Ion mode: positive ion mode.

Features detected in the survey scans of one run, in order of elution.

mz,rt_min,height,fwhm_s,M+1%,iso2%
437.167,5.46,4.1e0,5,-,-
176.979,5.47,5.1e0,4,-,-
186.960,5.48,3.6e1,6,-,-
100.511,5.48,1.0e1,8,-,-
112.018,5.50,2.1e1,25,-,-
110.021,5.51,1.4e1,7,-,-
764.189,5.51,6.1e0,3,-,-
331.091,5.52,2.1e1,6,-,-
177.059,5.52,1.9e1,5,-,-
141.965,5.53,3.7e1,4,-,-
186.958,5.53,3.6e1,4,-,-
111.985,5.53,2.1e1,3,-,-
790.152,5.53,1.8e1,4,-,-
396.070,5.53,9.1e0,4,-,-
514.154,5.54,2.7e1,2,-,-
186.962,5.56,3.8e1,5,-,-
158.007,5.59,1.8e1,16,-,-
100.511,5.61,9.1e0,4,-,-
195.916,5.61,3.0e0,3,-,-
117.936,5.61,7.9e0,4,-,-
742.207,5.63,3.0e0,5,-,-
171.995,5.64,9.1e0,5,-,-
167.989,5.65,4.1e0,5,-,-
149.026,5.65,4.1e0,4,-,-
141.965,5.66,3.8e1,8,-,-
156.973,5.66,1.1e1,4,-,-
110.022,5.67,1.5e1,9,-,-
567.180,5.69,3.2e1,4,-,-
100.510,5.69,1.3e1,4,-,-
101.509,5.69,4.1e0,4,-,-
110.971,5.69,2.0e0,5,-,-
236.943,5.70,6.1e0,6,-,-
112.020,5.72,1.5e1,3,-,-
110.020,5.72,1.6e1,13,-,-
143.042,5.73,7.1e0,5,-,-
916.494,5.73,5.2e0,3,-,-
688.220,5.73,4.1e0,3,-,-
595.151,5.73,2.0e0,5,-,-
114.975,5.74,1.0e1,5,-,-
165.998,5.76,6.1e0,7,-,-
111.521,5.76,6.1e0,3,-,-
102.012,5.76,5.1e0,4,-,-
697.297,5.76,2.0e0,2,-,-
331.084,5.77,2.3e1,4,-,-
131.966,5.77,4.3e0,3,-,-
237.180,5.77,3.0e0,5,-,-
171.995,5.78,1.2e1,8,-,-
151.101,5.78,4.1e0,4,-,-
149.949,5.78,5.1e0,4,-,-
117.931,5.78,4.1e0,5,-,-
138.973,5.79,3.0e0,5,-,-
559.186,5.82,2.4e1,4,-,-
154.997,5.83,1.3e1,6,-,-
199.986,5.83,5.1e0,4,-,-
130.013,5.83,1.0e1,4,-,-
407.173,5.83,3.0e0,4,-,-
171.990,5.84,1.0e1,5,-,-
142.967,5.84,5.1e0,5,-,-
100.513,5.86,1.2e1,9,-,-
114.972,5.87,1.4e1,6,-,-
237.961,5.89,3.8e1,2,-,-
102.016,5.89,1.0e1,4,-,-
171.152,5.89,1.0e1,4,-,-
186.959,5.89,3.8e1,3,-,-
139.041,5.89,2.9e1,5,-,-
515.264,5.90,1.1e1,4,-,-
117.940,5.91,1.2e1,3,-,-
689.234,5.94,9.1e0,6,-,-
156.995,5.94,7.1e0,2,-,-
100.511,5.96,1.2e1,6,-,-
169.983,5.96,1.1e1,4,-,-
102.135,5.96,4.1e0,5,-,-
130.011,5.97,8.1e0,3,-,-
158.010,5.99,1.9e1,9,-,-
111.986,6.02,2.2e1,8,-,-
114.968,6.02,8.1e0,4,-,-
111.520,6.02,7.1e0,10,-,-
137.991,6.02,6.1e0,4,-,-
112.967,6.03,1.3e1,6,-,-
115.966,6.06,1.6e1,16,-,-
110.520,6.06,4.1e0,4,-,-
169.976,6.07,1.0e1,4,-,-
100.010,6.07,7.1e0,6,-,-
660.206,6.07,5.7e0,4,-,-
102.509,6.07,4.1e0,4,-,-
171.992,6.08,9.1e0,4,-,-
139.990,6.08,8.5e0,14,-,-
159.967,6.09,1.1e1,9,-,-
145.935,6.10,1.0e1,3,-,-
110.020,6.11,2.1e1,27,-,-
111.519,6.11,1.0e1,6,-,-
171.998,6.12,9.1e0,7,-,-
223.986,6.12,3.0e0,5,-,-
149.955,6.13,6.1e0,10,-,-
100.509,6.16,1.5e1,13,-,-
184.987,6.16,7.1e0,4,-,-
102.016,6.16,7.1e0,4,-,-
304.882,6.17,3.0e0,6,-,-
147.051,6.17,3.0e0,5,-,-
497.160,6.21,3.0e0,4,-,-
108.022,6.22,2.0e0,4,-,-
557.168,6.22,3.6e1,4,-,-
110.519,6.22,4.1e0,4,-,-
185.994,6.23,3.0e0,2,-,-
102.502,6.23,2.1e0,6,-,-
129.949,6.24,5.7e0,3,-,-
102.016,6.25,8.1e0,7,-,-
112.018,6.26,3.0e1,29,-,-
137.985,6.26,6.1e0,6,-,-
145.934,6.27,1.0e1,5,-,-
111.515,6.27,7.1e0,3,-,-
130.015,6.28,1.0e1,7,-,-
112.961,6.28,9.1e0,8,-,-
102.513,6.29,2.0e0,4,-,-
431.142,6.31,1.6e1,3,-,-
124.957,6.31,5.1e0,4,-,-
112.016,6.32,2.6e1,5,-,-
182.966,6.32,1.1e1,3,-,-
199.997,6.32,1.0e1,5,-,-
1048.498,6.32,6.1e0,6,-,-
176.975,6.33,6.1e0,7,-,-
145.940,6.33,1.3e1,4,-,-
139.994,6.33,9.1e0,7,-,-
141.965,6.34,3.8e1,8,-,-
184.958,6.34,5.1e0,4,-,-
669.193,6.35,9.2e0,4,-,-
147.961,6.35,3.0e0,5,-,-
659.111,6.37,8.1e0,4,-,-
110.022,6.38,2.2e1,9,-,-
760.242,6.38,1.6e1,5,-,-
418.084,6.38,1.2e1,4,-,-
149.945,6.38,9.1e0,2,-,-
455.056,6.38,4.1e0,7,-,-
547.294,6.38,2.0e1,6,-,-
112.960,6.38,1.5e1,4,-,-
657.119,6.38,6.4e0,4,-,-
109.025,6.38,6.1e0,4,-,-
810.282,6.39,3.6e1,4,-,-
177.056,6.39,2.6e1,5,-,-
806.697,6.39,1.1e1,3,-,-
560.199,6.39,1.1e1,4,-,-
656.107,6.39,1.1e1,4,-,-
113.015,6.39,5.1e0,8,-,-
521.277,6.39,5.1e0,4,-,-
778.244,6.40,3.5e1,6,-,-
832.157,6.40,2.2e1,5,-,-
156.974,6.40,1.3e1,6,-,-
833.172,6.40,9.1e0,6,-,-
117.965,6.40,8.1e0,5,-,-
878.160,6.40,7.1e0,4,-,-
100.015,6.40,5.1e0,3,-,-
114.971,6.41,9.2e0,9,-,-
171.995,6.42,1.2e1,4,-,-
102.019,6.42,1.0e1,4,-,-
111.521,6.44,1.4e1,9,-,-
102.092,6.44,6.1e0,10,-,-
677.290,6.44,4.1e0,4,-,-
102.125,6.44,3.0e0,4,-,-
154.992,6.44,2.1e1,5,-,-
258.899,6.44,7.1e0,7,-,-
140.995,6.45,5.1e0,5,-,-
111.989,6.46,2.0e1,5,-,-
115.969,6.46,1.7e1,9,-,-
114.976,6.46,1.1e1,8,-,-
137.988,6.46,5.1e0,5,-,-
269.132,6.46,5.1e0,4,-,-
729.204,6.47,1.6e1,5,-,-
171.159,6.47,3.0e0,4,-,-
126.969,6.48,6.5e0,4,-,-
145.931,6.49,9.1e0,4,-,-
158.007,6.49,1.5e1,3,-,-
156.967,6.49,1.2e1,5,-,-
236.946,6.49,1.0e1,5,-,-
110.018,6.50,2.0e1,4,-,-
110.518,6.50,4.1e0,8,-,-
130.009,6.51,1.3e1,4,-,-
115.972,6.51,1.2e1,3,-,-
113.016,6.52,8.1e0,10,-,-
102.011,6.52,6.1e0,8,-,-
159.969,6.53,1.4e1,2,-,-
142.973,6.53,8.1e0,3,-,-
199.994,6.53,6.1e0,4,-,-
184.986,6.54,1.0e1,4,-,-
139.990,6.55,1.3e1,5,-,-
111.525,6.55,9.1e0,6,-,-
126.961,6.55,7.1e0,5,-,-
258.895,6.57,9.2e0,5,-,-
112.960,6.58,1.9e1,9,-,-
165.990,6.58,5.7e0,5,-,-
110.023,6.60,1.9e1,6,-,-
115.965,6.60,1.8e1,8,-,-
145.929,6.60,1.2e1,3,-,-
111.521,6.60,1.1e1,9,-,-
549.305,6.62,1.8e1,5,-,-
158.008,6.62,1.4e1,4,-,-
155.985,6.62,5.1e0,4,-,-
711.355,6.62,4.1e0,5,-,-
110.525,6.63,3.0e0,2,-,-
236.938,6.64,7.1e0,5,-,-
101.007,6.66,4.1e0,4,-,-
140.963,6.66,8.1e0,4,-,-
143.961,6.68,1.0e1,4,-,-
100.016,6.68,6.1e0,5,-,-
568.351,6.68,5.1e0,4,-,-
178.993,6.68,3.0e0,6,-,-
112.018,6.69,3.2e1,24,-,-
115.971,6.70,1.4e1,7,-,-
100.510,6.70,1.2e1,5,-,-
111.517,6.72,1.2e1,5,-,-
112.522,6.72,7.1e0,4,-,-
138.961,6.73,3.0e0,4,-,-
699.224,6.73,3.0e0,3,-,-
167.978,6.73,2.0e0,4,-,-
186.960,6.74,3.8e1,5,-,-
101.009,6.75,3.0e0,5,-,-
114.019,6.76,3.0e0,4,-,-
182.988,6.77,1.2e1,4,-,-
143.049,6.78,4.6e0,6,-,-
109.992,6.78,3.0e0,3,-,-
101.013,6.79,4.1e0,5,-,-
171.994,6.80,1.6e1,6,-,-
241.888,6.81,1.4e1,6,-,-
102.090,6.81,5.1e0,5,-,-
878.251,6.81,3.0e0,3,-,-
143.969,6.82,1.1e1,6,-,-
1462.290,6.82,2.0e0,4,-,-
111.984,6.82,2.1e1,11,-,-
112.017,6.83,3.7e1,17,-,-
141.004,6.84,4.1e0,6,-,-
110.021,6.85,2.4e1,16,-,-
100.016,6.85,8.1e0,7,-,-
145.935,6.86,1.7e1,4,-,-
101.010,6.86,5.1e0,3,-,-
182.191,6.86,2.0e0,4,-,-
169.979,6.87,1.7e1,2,-,-
100.509,6.87,1.6e1,10,-,-
101.509,6.87,4.1e0,8,-,-
137.993,6.88,5.1e0,5,-,-
176.974,6.88,3.0e0,4,-,-
102.506,6.88,2.0e0,7,-,-
241.892,6.89,8.8e0,4,-,-
102.096,6.89,5.1e0,4,-,-
144.989,6.93,6.1e0,4,-,-
306.894,6.93,4.1e0,3,-,-
169.981,6.93,2.7e1,2,-,-
154.991,6.95,1.2e1,4,-,-
110.525,6.95,5.1e0,4,-,-
563.316,6.95,4.1e0,3,-,-
275.892,6.95,3.0e0,4,-,-
599.317,6.97,2.9e1,4,-,-
143.966,6.97,1.2e1,5,-,-
112.966,6.97,1.2e1,3,-,-
139.962,6.98,8.1e0,5,-,-
201.016,6.98,5.1e0,5,-,-
155.984,6.98,5.1e0,3,-,-
101.503,6.99,5.1e0,3,-,-
112.523,7.01,5.1e0,5,-,-
126.960,7.03,1.0e1,5,-,-
653.215,7.03,4.1e0,4,-,-
509.129,7.04,4.1e0,5,-,-
112.516,7.04,5.1e0,7,-,-
142.963,7.06,6.2e0,3,-,-
208.949,7.06,5.1e0,3,-,-
143.962,7.07,1.2e1,4,-,-
101.008,7.08,5.1e0,5,-,-
100.013,7.08,4.1e0,5,-,-
100.511,7.09,1.3e1,9,-,-
115.968,7.10,2.2e1,6,-,-
169.979,7.10,1.6e1,8,-,-
111.985,7.11,1.7e1,9,-,-
107.090,7.11,3.2e0,4,-,-
111.524,7.12,1.1e1,5,-,-
102.016,7.12,6.1e0,7,-,-
713.396,7.13,3.7e1,4,-,-
424.166,7.13,1.0e1,4,-,-
112.517,7.13,7.1e0,5,-,-
307.093,7.14,3.0e1,5,-,-
149.134,7.15,3.5e1,6,-,-
387.155,7.15,1.4e1,5,-,-
140.989,7.15,6.1e0,5,-,-
365.140,7.15,3.2e1,4,-,-
692.367,7.15,1.4e1,3,-,-
100.015,7.15,8.1e0,2,-,-
346.270,7.16,9.1e0,4,-,-
497.151,7.17,1.3e1,3,-,-
236.937,7.17,4.1e0,5,-,-
158.009,7.18,2.0e1,2,-,-
101.008,7.18,3.0e0,3,-,-
385.163,7.19,2.2e1,4,-,-
114.969,7.19,8.1e0,6,-,-
112.957,7.20,1.0e1,3,-,-
102.031,7.20,6.2e0,5,-,-
719.198,7.20,2.0e0,4,-,-
140.993,7.20,6.1e0,6,-,-
131.974,7.20,5.1e0,5,-,-
156.967,7.21,1.3e1,6,-,-
141.000,7.22,5.1e0,4,-,-
258.888,7.22,4.1e0,5,-,-
171.997,7.23,1.8e1,8,-,-
141.959,7.25,3.2e1,3,-,-
159.967,7.25,1.5e1,3,-,-
108.972,7.25,4.1e0,5,-,-
130.010,7.26,1.2e1,4,-,-
115.972,7.26,1.4e1,5,-,-
100.512,7.27,1.6e1,4,-,-
145.972,7.27,3.0e0,6,-,-
112.516,7.28,7.1e0,6,-,-
230.897,7.28,3.0e0,3,-,-
109.022,7.29,3.0e0,5,-,-
117.950,7.30,6.8e0,4,-,-
110.018,7.31,1.9e1,9,-,-
169.983,7.32,1.4e1,5,-,-
126.967,7.32,7.1e0,5,-,-
156.964,7.32,7.1e0,4,-,-
159.967,7.33,1.5e1,3,-,-
145.934,7.34,1.5e1,4,-,-
391.805,7.34,3.0e0,3,-,-
110.022,7.35,1.6e1,5,-,-
112.519,7.36,8.1e0,7,-,-
236.944,7.36,6.1e0,6,-,-
149.017,7.36,3.0e0,4,-,-
111.984,7.37,2.3e1,8,-,-
258.898,7.37,1.1e1,3,-,-
111.522,7.40,1.0e1,11,-,-
102.032,7.42,7.1e0,2,-,-
208.955,7.42,3.6e0,6,-,-
158.007,7.42,2.2e1,9,-,-
258.892,7.42,9.1e0,6,-,-
117.974,7.42,4.1e0,2,-,-
185.999,7.42,4.1e0,5,-,-
149.959,7.43,1.1e1,3,-,-
101.506,7.43,3.0e0,6,-,-
262.893,7.43,2.0e0,4,-,-
195.928,7.44,4.1e0,3,-,-
113.016,7.46,9.1e0,5,-,-
112.018,7.48,3.4e1,34,-,-
101.071,7.48,3.0e0,6,-,-
323.085,7.48,2.6e1,4,-,-
114.976,7.48,7.8e0,2,-,-
147.118,7.49,1.6e1,5,-,-
112.964,7.49,1.5e1,5,-,-
165.133,7.50,2.7e1,5,-,-
142.959,7.50,4.1e0,6,-,-
165.985,7.51,8.1e0,3,-,-
110.021,7.53,2.1e1,20,-,-
115.970,7.53,2.0e1,3,-,-
169.979,7.53,1.6e1,4,-,-
615.326,7.53,8.1e0,4,-,-
140.995,7.53,6.0e0,4,-,-
278.229,7.54,3.2e1,2,-,-
386.190,7.54,7.2e0,4,-,-
100.510,7.55,1.6e1,15,-,-
716.419,7.56,3.3e1,3,-,-
719.420,7.56,2.1e1,4,-,-
133.105,7.56,1.6e1,7,-,-
308.106,7.56,1.3e1,5,-,-
179.143,7.56,1.0e1,4,-,-
712.410,7.56,8.1e0,6,-,-
150.134,7.56,7.1e0,5,-,-
377.328,7.56,7.1e0,4,-,-
112.520,7.56,4.1e0,6,-,-
376.316,7.57,2.8e1,6,-,-
685.462,7.57,2.0e1,4,-,-
165.129,7.57,1.8e1,6,-,-
159.967,7.57,1.4e1,5,-,-
139.990,7.57,1.0e1,4,-,-
613.309,7.57,1.0e1,5,-,-
151.106,7.57,7.2e0,4,-,-
213.153,7.58,2.9e1,7,-,-
177.135,7.58,2.7e1,5,-,-
111.985,7.58,1.8e1,10,-,-
348.276,7.58,1.5e1,3,-,-
110.017,7.59,2.0e1,7,-,-
115.966,7.59,1.3e1,5,-,-
612.282,7.59,1.0e1,5,-,-
117.962,7.59,9.1e0,8,-,-
167.145,7.59,1.4e1,7,-,-
267.075,7.60,1.8e1,7,-,-
143.962,7.60,1.3e1,8,-,-
195.590,7.60,3.0e0,3,-,-
154.992,7.62,1.5e1,11,-,-
114.975,7.62,9.1e0,3,-,-
169.977,7.63,1.1e1,4,-,-
386.179,7.63,9.1e0,4,-,-
115.971,7.64,1.3e1,4,-,-
133.109,7.65,2.4e1,4,-,-
119.090,7.65,1.9e1,4,-,-
271.090,7.66,3.8e1,5,-,-
135.117,7.66,1.8e1,4,-,-
105.072,7.66,9.1e0,2,-,-
453.286,7.66,8.1e0,4,-,-
137.133,7.67,1.5e1,7,-,-
121.102,7.67,1.1e1,4,-,-
367.152,7.67,8.1e0,5,-,-
102.096,7.67,4.1e0,5,-,-
133.101,7.68,1.5e1,6,-,-
130.009,7.68,6.1e0,5,-,-
102.129,7.68,4.1e0,4,-,-
268.081,7.69,1.7e1,5,-,-
123.078,7.69,3.9e0,5,-,-
